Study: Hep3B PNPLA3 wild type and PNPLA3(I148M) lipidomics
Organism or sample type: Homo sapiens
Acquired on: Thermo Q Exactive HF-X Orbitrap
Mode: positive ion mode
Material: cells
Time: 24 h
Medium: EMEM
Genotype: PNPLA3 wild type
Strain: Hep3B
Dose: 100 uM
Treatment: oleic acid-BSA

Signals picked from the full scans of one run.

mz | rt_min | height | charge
690.5067 | 11.12 | 3.2e7 | 1
1542.1378 | 11.14 | 9.3e6 | -
1490.1155 | 11.15 | 3.1e7 | 1
808.5846 | 11.18 | 5.1e8 | 1
1540.1308 | 11.18 | 1.8e7 | 1
836.5432 | 11.20 | 8.4e7 | 1
603.5343 | 11.21 | 3.8e7 | 1
880.5903 | 11.21 | 3.4e7 | 1
1516.1282 | 11.21 | 1.7e7 | 1
863.5633 | 11.21 | 1.4e7 | 1
1566.1462 | 11.21 | 1.3e7 | 1
758.5691 | 11.22 | 1.4e9 | 1
1472.0678 | 11.24 | 1.1e7 | 1
740.5221 | 11.25 | 4.8e8 | 1
705.5901 | 11.25 | 4.8e7 | 1
599.5031 | 11.25 | 2.5e7 | 1
1498.0846 | 11.25 | 2.2e7 | 1
1480.0367 | 11.25 | 1.3e7 | 1
758.4882 | 11.25 | 9.3e6 | 1
1506.0526 | 11.28 | 1.4e7 | 1
762.5279 | 11.31 | 5.2e7 | 1
834.6000 | 11.31 | 2.8e7 | 1
1524.1002 | 11.33 | 1.9e7 | 1
904.5904 | 11.36 | 1.8e8 | 1
627.5343 | 11.36 | 1.5e8 | 1
887.5638 | 11.36 | 6.1e7 | 1
1653.0960 | 11.36 | 2.3e7 | 1
766.5373 | 11.37 | 8.2e8 | 1
625.5187 | 11.37 | 3.8e7 | 1
1532.0689 | 11.37 | 3.0e7 | 1
749.5327 | 11.43 | 1.5e7 | 1
577.5188 | 11.44 | 9.4e7 | 1
788.5440 | 11.44 | 5.6e7 | 1
792.5515 | 11.47 | 9.8e7 | 1
784.5848 | 11.49 | 6.2e8 | 1
716.5222 | 11.49 | 1.1e8 | 1
663.4533 | 11.50 | 2.0e7 | 1
806.5671 | 11.50 | 1.5e7 | 1
680.4798 | 11.50 | 9.9e6 | 1
575.5030 | 11.50 | 8.2e6 | 1
603.5344 | 11.56 | 5.5e7 | 1
792.5769 | 11.57 | 3.7e7 | 1
717.5894 | 11.57 | 2.3e7 | 1
775.5483 | 11.57 | 9.3e6 | 1
812.5433 | 11.59 | 1.5e8 | 1
601.5189 | 11.59 | 1.6e7 | 1
742.5380 | 11.60 | 2.5e8 | 1
748.5275 | 11.65 | 1.4e7 | -
838.5588 | 11.66 | 4.4e7 | 1
720.5537 | 11.69 | 1.4e8 | 1
796.5847 | 11.69 | 9.7e6 | 1
778.5379 | 11.72 | 1.5e7 | 1
754.5365 | 11.75 | 1.1e7 | 1
753.6132 | 11.76 | 7.7e8 | 1
752.6071 | 11.76 | 4.7e7 | -
775.5947 | 11.76 | 2.2e7 | 1
834.6002 | 11.81 | 2.5e7 | 1
711.5661 | 11.87 | 1.9e7 | 1
746.5695 | 11.88 | 2.9e8 | 1
339.2892 | 11.91 | 9.1e6 | 1
810.6002 | 11.92 | 1.5e8 | -
742.5380 | 11.92 | 6.5e7 | 1
812.6068 | 11.92 | 2.3e7 | 1
704.5222 | 11.92 | 1.5e7 | 1
820.6075 | 11.92 | 8.2e6 | 1
766.5380 | 11.95 | 1.5e8 | 1
811.6037 | 11.97 | 7.8e7 | -
906.6062 | 11.97 | 2.2e7 | 1
629.5500 | 11.97 | 1.8e7 | 1
792.5528 | 12.01 | 2.7e7 | 1
772.5849 | 12.02 | 1.8e8 | 1
768.5528 | 12.02 | 1.4e8 | 1
796.5846 | 12.04 | 2.2e7 | -
730.5381 | 12.05 | 2.9e7 | 1
724.5278 | 12.07 | 8.2e6 | 1
797.5881 | 12.08 | 1.1e7 | -
780.5526 | 12.10 | 1.7e7 | 1
520.5089 | 12.11 | 7.9e7 | 1
538.5193 | 12.11 | 6.7e7 | 1
560.5012 | 12.11 | 2.6e7 | 1
1098.0136 | 12.11 | 1.3e7 | 1
754.5380 | 12.13 | 7.2e7 | 1
750.5437 | 12.14 | 1.4e7 | 1
814.5590 | 12.21 | 3.5e7 | 1
701.6189 | 12.26 | 1.6e7 | 1
685.6240 | 12.26 | 8.7e6 | 1
798.6002 | 12.32 | 1.6e7 | 1
768.5901 | 12.36 | 9.6e6 | 1
794.6057 | 12.38 | 1.5e7 | 1
718.5738 | 12.39 | 9.1e6 | 1
860.6160 | 12.40 | 3.0e7 | 1
731.6061 | 12.42 | 1.8e8 | 1
836.6152 | 12.42 | 9.1e7 | 1
834.6003 | 12.42 | 8.8e7 | 1
756.5514 | 12.42 | 2.4e7 | 1
734.5691 | 12.45 | 1.3e9 | 1
1468.1301 | 12.45 | 1.8e7 | 1
1494.1467 | 12.46 | 5.2e7 | 1
783.5708 | 12.46 | 1.0e7 | -
862.6304 | 12.48 | 1.5e7 | 1
754.4839 | 12.49 | 1.2e7 | -
766.7588 | 12.49 | 1.2e7 | -
1520.1626 | 12.52 | 1.4e8 | 1
818.5690 | 12.52 | 1.8e7 | 1
760.5849 | 12.54 | 3.3e9 | 1
1552.1310 | 12.57 | 1.5e7 | 1
792.5530 | 12.58 | 1.2e8 | 1
1546.1783 | 12.64 | 8.4e7 | 1
786.6005 | 12.68 | 2.4e9 | 1
1572.1942 | 12.68 | 5.4e7 | 1
808.5823 | 12.71 | 1.7e7 | 1
786.6859 | 12.71 | 1.7e7 | 1
789.6096 | 12.72 | 6.6e7 | 1
786.5322 | 12.72 | 1.3e7 | 1
1478.1159 | 12.72 | 1.1e7 | 1
605.5500 | 12.74 | 1.1e7 | 1
820.5851 | 12.74 | 1.1e7 | 1
718.5379 | 12.75 | 2.8e8 | 1
1504.1313 | 12.75 | 2.7e7 | 1
757.6218 | 12.75 | 1.2e7 | -
577.5188 | 12.77 | 2.4e7 | 1
1462.0846 | 12.81 | 1.3e7 | 1
603.5344 | 12.84 | 6.9e7 | 1
1530.1468 | 12.84 | 3.4e7 | 1
836.6160 | 12.84 | 2.7e7 | 1
744.5536 | 12.85 | 1.0e9 | 1
1488.0998 | 12.85 | 5.5e7 | 1
766.5353 | 12.85 | 1.1e7 | 1
810.6002 | 12.91 | 1.2e8 | 1
1512.0998 | 12.93 | 2.8e7 | 1
983.8745 | 12.93 | 2.5e7 | 1
1554.1473 | 12.97 | 1.8e7 | 1
768.5536 | 12.98 | 1.2e9 | 1
1536.1003 | 12.98 | 8.2e7 | 1
627.5345 | 12.98 | 5.4e7 | 1
1528.1319 | 12.98 | 1.3e7 | 1
791.5650 | 13.01 | 1.9e7 | -
790.5616 | 13.06 | 4.2e7 | -
794.5673 | 13.07 | 9.0e7 | 1
605.5503 | 13.08 | 2.0e7 | 1
684.5559 | 13.10 | 1.2e7 | 1
812.6157 | 13.13 | 6.0e7 | -
814.6224 | 13.13 | 8.6e6 | -
744.5538 | 13.22 | 1.4e8 | 1
603.5346 | 13.22 | 8.9e6 | 1
782.5673 | 13.26 | 1.9e7 | 1
808.5825 | 13.29 | 2.4e7 | 1
758.2220 | 13.29 | 9.9e6 | 1
776.5590 | 13.36 | 1.1e7 | 1
589.4800 | 13.48 | 2.3e7 | 1
584.5247 | 13.48 | 1.2e7 | 1
748.5850 | 13.56 | 4.4e7 | 1
660.5560 | 13.57 | 3.4e7 | 1
796.5833 | 13.57 | 1.8e7 | 1
665.5113 | 13.59 | 2.2e7 | 1
758.5694 | 13.59 | 1.9e7 | 1
681.4851 | 13.59 | 8.4e6 | 1
732.5536 | 13.60 | 3.7e7 | 1
794.5690 | 13.60 | 2.1e7 | 1
718.5742 | 13.60 | 1.1e7 | 1
770.5694 | 13.62 | 1.3e8 | 1
774.6007 | 13.66 | 1.4e8 | 1
800.6161 | 13.66 | 4.3e7 | 1
813.6193 | 13.66 | 3.0e7 | -
838.6316 | 13.66 | 2.2e7 | 1
686.5720 | 13.68 | 1.4e7 | 1
744.5902 | 13.68 | 9.9e6 | 1
691.5270 | 13.68 | 9.0e6 | 1
610.5405 | 13.72 | 2.8e7 | 1
339.2892 | 13.72 | 1.0e7 | 1
631.4698 | 13.72 | 9.6e6 | 1
615.4958 | 13.74 | 2.8e7 | 1
1208.0030 | 13.74 | 1.2e7 | 1
752.5590 | 13.76 | 1.3e7 | 1
782.5685 | 13.83 | 1.7e7 | 1
864.6479 | 13.83 | 8.6e6 | 1
548.5401 | 13.86 | 1.6e7 | 1
566.5506 | 13.86 | 1.6e7 | 1
588.5324 | 13.86 | 1.2e7 | 1
641.5114 | 13.93 | 2.1e7 | 1
636.5561 | 13.93 | 2.0e7 | 1
796.5847 | 14.07 | 3.5e7 | 1
746.6054 | 14.07 | 2.7e7 | 1
720.5898 | 14.07 | 8.6e6 | -
770.5693 | 14.13 | 4.9e7 | 1
785.6530 | 14.22 | 4.6e7 | 1
811.6033 | 14.25 | 1.6e7 | -
759.6372 | 14.29 | 6.1e7 | 1
822.5996 | 14.29 | 2.2e7 | 1
720.5526 | 14.31 | 9.5e6 | 1
762.6004 | 14.34 | 1.6e8 | 1
836.6137 | 14.34 | 1.6e7 | 1
814.6316 | 14.36 | 4.3e8 | 1
772.5848 | 14.36 | 1.5e8 | 1
811.6683 | 14.39 | 1.3e8 | 1
746.5692 | 14.43 | 3.5e8 | 1
605.5500 | 14.43 | 2.5e7 | 1
768.5514 | 14.43 | 9.3e6 | 1
1492.1312 | 14.45 | 9.5e6 | 1
1534.1780 | 14.45 | 9.0e6 | 1
788.6162 | 14.49 | 6.3e8 | 1
822.5999 | 14.49 | 3.6e7 | 1
784.5838 | 14.49 | 8.3e6 | -
832.2403 | 14.52 | 1.5e7 | 1
810.5981 | 14.55 | 3.2e7 | -
796.5847 | 14.65 | 2.0e7 | 1
785.6533 | 14.67 | 5.6e7 | 1
787.6614 | 14.71 | 8.6e6 | -
1134.7876 | 14.89 | 2.9e7 | 1
714.6031 | 14.98 | 1.8e7 | 1
719.5585 | 14.98 | 1.3e7 | 1
772.5850 | 14.98 | 1.0e7 | 1
799.6686 | 15.05 | 4.3e7 | 1
586.5404 | 15.08 | 1.0e7 | 1
1186.0184 | 15.08 | 8.7e6 | 1
1212.0340 | 15.09 | 1.7e7 | 1
633.4855 | 15.09 | 1.2e7 | 1
313.2736 | 15.11 | 5.0e7 | 1
617.5115 | 15.11 | 4.1e7 | 1
1108.7717 | 15.11 | 2.0e7 | 1
1207.0786 | 15.11 | 1.3e7 | 1
612.5562 | 15.12 | 1.4e8 | 1
577.5190 | 15.12 | 5.1e7 | 1
1233.0944 | 15.14 | 1.8e7 | 1
1238.0498 | 15.14 | 1.5e7 | 1
638.5718 | 15.18 | 3.2e8 | 1
339.2893 | 15.18 | 1.7e8 | 1
603.5347 | 15.18 | 8.3e7 | 1
643.5270 | 15.18 | 6.2e7 | 1
1259.1101 | 15.18 | 2.4e7 | 1
659.5009 | 15.18 | 1.8e7 | 1
621.5452 | 15.18 | 1.3e7 | 1
1264.0654 | 15.20 | 2.1e7 | 1
662.5717 | 15.23 | 8.7e7 | 1
341.3050 | 15.23 | 1.5e7 | 1
645.5451 | 15.23 | 1.2e7 | 1
667.5271 | 15.24 | 2.3e7 | 1
683.5011 | 15.24 | 8.4e6 | 1
773.6537 | 15.35 | 1.2e7 | -
906.2595 | 15.54 | 1.2e7 | 1
799.6689 | 15.61 | 2.0e7 | 1
646.6132 | 15.63 | 6.3e7 | 1
628.6026 | 15.63 | 4.7e7 | 1
668.5948 | 15.63 | 3.2e7 | 1
690.6505 | 15.63 | 1.1e7 | 1
810.6816 | 15.66 | 1.8e7 | 1
813.6842 | 15.74 | 5.3e8 | 1
835.6658 | 15.74 | 5.2e7 | 1
800.6163 | 15.79 | 2.4e7 | 1
774.6008 | 15.79 | 2.2e7 | 1
620.5975 | 15.83 | 2.0e7 | 1
602.5869 | 15.83 | 1.7e7 | 1
642.5792 | 15.83 | 1.0e7 | 1
784.6660 | 15.87 | 8.9e6 | 1
850.6307 | 15.92 | 1.2e7 | 1
816.6477 | 15.96 | 2.4e7 | 1
842.6631 | 15.97 | 2.1e7 | 1
787.6688 | 15.99 | 1.2e8 | 1
809.6508 | 15.99 | 1.0e7 | 1
634.6133 | 16.10 | 1.2e7 | 1
656.5952 | 16.10 | 1.2e7 | 1
616.6031 | 16.10 | 1.0e7 | 1
824.6159 | 16.13 | 1.7e7 | 1
815.6956 | 16.31 | 2.8e7 | 1
1294.1118 | 16.42 | 8.1e6 | 1
1136.8028 | 16.43 | 3.9e7 | 1
367.3205 | 16.43 | 1.6e7 | 1
666.6029 | 16.45 | 6.4e7 | 1
671.5582 | 16.45 | 3.1e7 | 1
631.5656 | 16.45 | 1.5e7 | 1
339.2892 | 16.45 | 1.3e7 | 1
687.5322 | 16.45 | 1.1e7 | 1
1320.1270 | 16.45 | 9.5e6 | 1
634.6131 | 16.49 | 9.5e6 | 1
640.5872 | 16.51 | 2.2e7 | 1
341.3049 | 16.51 | 8.1e6 | 1
645.5426 | 16.52 | 1.8e7 | 1
648.6290 | 16.66 | 1.4e8 | 1
630.6185 | 16.66 | 1.2e8 | 1
1318.2333 | 16.66 | 9.0e6 | 1
670.6108 | 16.67 | 5.2e7 | 1
692.6663 | 16.67 | 1.5e7 | 1
967.8802 | 16.72 | 1.4e7 | 1
801.6847 | 16.78 | 3.5e7 | 1
606.6182 | 16.83 | 1.3e7 | 1
622.6134 | 16.84 | 2.6e7 | 1
604.6029 | 16.84 | 2.5e7 | 1
644.5954 | 16.84 | 1.9e7 | 1
828.6479 | 16.92 | 9.1e6 | 1
812.6979 | 17.04 | 1.2e7 | -
648.6293 | 17.09 | 4.2e7 | 1
630.6187 | 17.09 | 3.3e7 | 1
670.6111 | 17.09 | 2.8e7 | 1
841.7163 | 17.09 | 1.2e7 | 1
852.6467 | 17.25 | 9.0e6 | 1
870.6944 | 17.28 | 8.6e6 | 1
967.8800 | 17.31 | 3.2e7 | 1
837.6818 | 17.36 | 9.2e6 | -
815.7000 | 17.37 | 1.5e8 | 1
636.6288 | 17.39 | 1.2e7 | 1
618.6182 | 17.39 | 1.0e7 | 1
658.6114 | 17.39 | 1.0e7 | 1
1266.1310 | 17.46 | 1.2e7 | 1
634.6498 | 17.55 | 8.3e6 | 1
650.6446 | 17.86 | 7.5e7 | 1
632.6342 | 17.86 | 5.9e7 | 1
634.6486 | 17.86 | 2.0e7 | 1
672.6266 | 17.87 | 3.1e7 | 1
812.6551 | 18.15 | 1.2e7 | 1
1414.9748 | 18.29 | 9.2e6 | 1
1440.9903 | 18.40 | 1.5e7 | 1
764.6761 | 18.41 | 1.0e7 | 1
882.7333 | 18.49 | 4.5e7 | 1
890.7803 | 18.49 | 1.1e7 | 1
1467.0061 | 18.50 | 1.1e7 | 1
840.7077 | 18.50 | 9.2e6 | 1
864.7648 | 18.50 | 8.8e6 | 1
892.7941 | 18.56 | 9.6e6 | 1
942.7550 | 18.67 | 8.2e6 | 1
1416.9903 | 18.70 | 2.0e7 | 1
790.6919 | 18.70 | 1.5e7 | 1
840.7075 | 18.72 | 1.2e7 | 1
866.7233 | 18.76 | 2.6e7 | 1
383.3306 | 18.76 | 1.3e7 | 1
1443.0060 | 18.79 | 3.5e7 | 1
892.7391 | 18.82 | 4.0e7 | 1
968.7706 | 18.85 | 1.8e7 | 1
942.7550 | 18.87 | 1.2e7 | 1
918.7549 | 18.88 | 1.8e7 | 1
1469.0217 | 18.90 | 2.6e7 | 1
842.7230 | 18.96 | 5.6e7 | 1
816.7071 | 18.96 | 4.1e7 | 1
847.6777 | 18.96 | 8.6e6 | 1
771.6467 | 19.04 | 1.2e7 | 1
740.6758 | 19.06 | 3.3e7 | 1
792.7071 | 19.07 | 1.9e8 | 1
766.6916 | 19.07 | 1.3e8 | 1
944.7697 | 19.07 | 2.4e7 | 1
994.7852 | 19.07 | 1.6e7 | 1
797.6622 | 19.07 | 1.5e7 | 1
918.8110 | 19.07 | 1.0e7 | 1
521.4562 | 19.07 | 9.3e6 | 1
918.7542 | 19.09 | 2.1e7 | 1
968.7698 | 19.09 | 1.2e7 | 1
1419.0054 | 19.12 | 1.5e7 | 1
868.7384 | 19.18 | 1.2e8 | 1
842.7227 | 19.18 | 4.2e7 | 1
1445.0208 | 19.18 | 3.9e7 | 1
894.7540 | 19.19 | 1.8e8 | 1
899.7093 | 19.19 | 1.1e7 | 1
823.6781 | 19.21 | 1.3e7 | -
818.7227 | 19.22 | 1.9e8 | 1
1471.0365 | 19.25 | 3.7e7 | 1
880.7171 | 19.26 | 1.3e8 | 1
863.6907 | 19.26 | 4.5e7 | 1
907.7270 | 19.26 | 1.2e7 | 1
970.7852 | 19.28 | 5.1e7 | 1
918.8113 | 19.28 | 1.6e7 | 1
944.7697 | 19.29 | 3.5e7 | 1
996.8008 | 19.31 | 2.3e7 | 1
892.7958 | 19.31 | 1.2e7 | 1
849.6937 | 19.32 | 1.1e7 | 1
844.7383 | 19.35 | 1.7e8 | 1
894.7540 | 19.37 | 2.5e8 | 1
806.7227 | 19.37 | 5.2e7 | 1
780.7069 | 19.37 | 4.3e7 | 1
899.7096 | 19.37 | 1.3e7 | 1
868.7383 | 19.38 | 7.3e7 | 1
920.7696 | 19.41 | 4.4e8 | 1
941.6991 | 19.41 | 9.4e6 | 1
925.7248 | 19.43 | 2.2e7 | 1
833.7415 | 19.44 | 2.5e7 | -
946.7854 | 19.47 | 1.1e8 | 1
882.7542 | 19.47 | 1.7e7 | 1
908.7698 | 19.47 | 1.6e7 | 1
832.7384 | 19.48 | 4.2e7 | -
834.7452 | 19.48 | 8.1e6 | -
972.8009 | 19.51 | 3.8e7 | 1
858.7542 | 19.51 | 2.3e7 | 1
1447.0367 | 19.56 | 2.4e7 | 1
875.7095 | 19.56 | 1.7e7 | 1
870.7543 | 19.57 | 3.7e8 | 1
681.6502 | 19.57 | 1.4e7 | -
844.7385 | 19.59 | 1.3e8 | 1
701.6189 | 19.59 | 4.0e7 | -
1473.0518 | 19.59 | 2.3e7 | 1
901.7247 | 19.59 | 1.7e7 | 1
896.7698 | 19.60 | 4.4e8 | 1
998.8164 | 19.62 | 1.1e7 | 1
922.7853 | 19.63 | 2.8e8 | 1
825.6937 | 19.65 | 1.8e7 | 1
934.7854 | 19.65 | 1.2e7 | 1
521.4561 | 19.66 | 5.6e7 | 1
820.7384 | 19.67 | 1.1e9 | 1
794.7229 | 19.67 | 7.6e8 | 1
1597.4282 | 19.67 | 4.4e7 | 1
1571.4121 | 19.67 | 2.4e7 | 1
495.4404 | 19.67 | 2.4e7 | 1
908.7698 | 19.67 | 1.4e7 | 1
799.6781 | 19.67 | 1.2e7 | 1
